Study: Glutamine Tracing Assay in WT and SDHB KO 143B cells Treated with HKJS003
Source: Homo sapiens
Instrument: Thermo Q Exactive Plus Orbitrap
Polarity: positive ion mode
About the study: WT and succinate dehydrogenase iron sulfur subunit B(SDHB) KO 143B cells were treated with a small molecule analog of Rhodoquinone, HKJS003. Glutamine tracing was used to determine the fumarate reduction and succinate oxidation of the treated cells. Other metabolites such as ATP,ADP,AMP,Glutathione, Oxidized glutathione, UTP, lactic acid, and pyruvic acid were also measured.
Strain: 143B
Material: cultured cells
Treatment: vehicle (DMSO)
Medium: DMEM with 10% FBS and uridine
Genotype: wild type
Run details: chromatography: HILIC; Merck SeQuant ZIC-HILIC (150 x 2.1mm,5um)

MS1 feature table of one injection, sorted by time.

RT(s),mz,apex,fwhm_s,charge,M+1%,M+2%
137,834.240,1.1e5,71,1,53,-
137,510.357,9.6e4,10,-,-,-
137,500.354,8.2e4,10,-,-,-
137,434.211,7.3e4,6,-,-,-
137,454.293,5.8e4,6,-,-,-
138,518.322,1.1e5,7,-,-,-
138,761.221,9.9e4,36,1,57,-
138,408.324,8.6e4,9,-,-,-
138,564.359,5.8e4,9,-,-,-
140,494.325,2.9e5,12,1,36,-
140,371.327,1.8e5,10,1,24,-
140,353.048,1.2e5,7,-,-,-
140,97.065,5.2e4,33,-,-,-
141,180.102,2.9e5,10,-,-,-
141,230.248,1.9e5,9,-,-,-
141,120.081,1.8e5,10,-,-,-
141,274.274,1.0e5,12,-,-,-
143,226.180,3.2e5,7,-,-,-
143,468.309,2.2e5,9,-,-,-
143,244.191,2.2e5,7,-,-,-
143,190.050,1.9e5,10,-,-,-
143,298.274,1.4e5,14,-,-,-
143,476.307,1.2e5,9,-,-,-
143,520.336,9.0e4,17,-,-,-
143,814.687,8.9e4,23,-,-,-
143,212.118,8.3e4,87,-,-,-
143,146.118,7.8e4,9,-,-,-
143,280.264,6.4e4,10,-,-,-
143,272.107,6.3e4,10,-,-,-
143,377.326,5.1e4,148,-,-,-
144,432.281,1.7e5,9,-,-,-
144,193.144,6.2e4,6,-,-,-
144,286.274,5.0e4,10,-,-,-
146,388.254,2.1e5,9,-,-,-
146,240.232,1.4e5,9,-,-,-
146,833.242,1.3e5,64,-,-,-
146,164.074,1.0e5,6,-,-,-
146,909.258,3.2e4,15,-,-,-
147,344.228,2.7e5,7,-,-,-
147,219.113,2.5e5,10,-,-,-
147,832.241,1.4e5,76,-,-,-
147,246.243,1.1e5,9,-,-,-
147,130.154,7.9e4,20,-,-,-
147,245.186,7.8e4,7,-,-,-
147,265.112,7.7e4,9,-,-,-
147,906.259,7.2e4,79,1,89,-
147,272.259,6.6e4,22,-,-,-
147,536.374,6.4e4,55,-,-,-
147,185.201,5.3e4,19,-,-,-
147,236.060,4.9e4,119,-,-,-
147,210.113,4.4e4,32,-,-,-
147,254.248,3.8e4,6,-,-,-
147,663.454,3.3e4,34,-,-,-
149,202.217,7.4e4,6,-,-,-
149,327.202,6.1e4,7,-,-,-
149,212.165,5.3e4,7,-,-,-
149,313.176,5.2e4,36,-,-,-
149,140.126,4.7e4,147,-,-,-
149,190.032,4.6e4,42,-,-,-
149,193.002,4.2e4,74,-,-,-
149,533.443,2.9e4,15,-,-,-
150,300.202,2.7e5,7,-,-,-
150,202.086,2.4e5,10,-,-,-
150,283.175,2.1e5,7,-,-,-
150,184.061,2.0e5,6,-,-,-
150,284.197,1.8e5,15,-,-,-
150,265.130,8.0e4,10,-,-,-
150,167.118,4.0e4,48,-,-,-
150,358.234,3.8e4,19,-,-,-
150,198.113,3.6e4,10,-,-,-
152,239.139,3.5e5,20,1,16,-
152,176.074,2.4e5,6,-,-,-
152,196.097,2.0e5,7,-,-,-
152,302.305,1.4e5,15,-,-,-
152,261.069,1.2e5,4,-,-,-
152,231.170,1.1e5,6,-,-,-
152,222.112,9.7e4,6,-,-,-
152,105.045,9.4e4,105,-,-,-
152,183.149,7.3e4,99,-,-,-
152,328.223,6.7e4,6,-,-,-
152,151.087,6.4e4,77,-,-,-
152,238.108,5.9e4,6,-,-,-
152,168.113,5.9e4,71,-,-,-
152,576.466,5.7e4,63,-,-,-
152,163.123,5.4e4,12,-,-,-
152,133.086,5.2e4,47,-,-,-
152,188.129,5.0e4,44,-,-,-
152,143.118,4.7e4,35,-,-,-
152,174.113,4.6e4,47,-,-,-
152,170.129,4.4e4,26,-,-,-
153,160.076,3.6e5,4,-,-,-
153,194.081,1.6e5,19,-,-,-
153,186.113,1.0e5,13,-,-,-
153,292.108,9.0e4,9,-,-,-
153,178.131,4.1e4,10,-,-,-
153,229.155,4.0e4,9,-,-,-
153,137.059,3.5e4,16,-,-,-
153,227.201,3.3e4,35,-,-,-
153,241.216,3.2e4,10,-,-,-
154,515.170,6.9e4,10,-,-,-
